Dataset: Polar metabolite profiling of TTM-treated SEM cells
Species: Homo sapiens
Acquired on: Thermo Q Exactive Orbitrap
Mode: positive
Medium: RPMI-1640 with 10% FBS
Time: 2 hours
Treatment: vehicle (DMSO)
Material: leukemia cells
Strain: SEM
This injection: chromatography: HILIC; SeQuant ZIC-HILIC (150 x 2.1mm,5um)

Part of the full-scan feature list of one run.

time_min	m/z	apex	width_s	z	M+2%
8.58	106.087	4.6e5	30	-	-
8.58	132.060	3.3e5	15	-	-
8.58	142.000	2.7e5	15	-	-
8.58	255.060	1.5e5	10	-	-
8.60	269.114	8.6e5	18	1	-
8.60	107.066	5.4e5	16	-	-
8.60	355.024	5.1e5	22	-	-
8.60	333.061	4.1e5	20	-	-
8.60	290.135	3.5e5	18	-	-
8.60	416.999	3.0e5	26	-	-
8.60	237.170	2.1e5	50	-	-
8.60	462.364	1.6e5	15	-	-
8.62	197.056	4.0e5	23	-	-
8.62	78.067	3.9e5	15	-	-
8.62	280.093	3.1e5	16	-	-
8.62	164.067	2.0e5	9	-	-
8.62	274.112	2.0e5	18	-	-
8.64	251.124	7.4e5	17	-	-
8.64	116.144	2.0e5	73	-	-
8.64	120.045	1.8e5	10	-	-
8.64	318.130	1.5e5	22	-	-
8.66	104.107	9.4e5	13	-	-
8.66	138.092	3.3e5	85	-	-
8.66	125.000	3.1e5	14	-	-
8.66	229.119	3.1e5	20	-	-
8.66	259.108	3.0e5	11	-	-
8.66	294.110	2.1e5	10	-	-
8.66	466.157	1.8e5	20	-	-
8.68	356.099	6.2e5	16	-	-
8.68	374.076	5.7e5	8	-	-
8.68	357.120	4.5e5	10	-	-
8.68	323.109	3.1e5	20	-	-
8.68	116.107	2.3e5	41	-	-
8.68	142.134	2.3e5	52	-	-
8.68	191.165	2.0e5	603	-	-
8.70	170.129	7.5e5	28	-	-
8.70	132.062	5.3e5	8	-	-
8.70	133.063	3.5e5	13	-	-
8.70	170.118	1.7e5	20	-	-
8.70	165.066	1.4e5	18	-	-
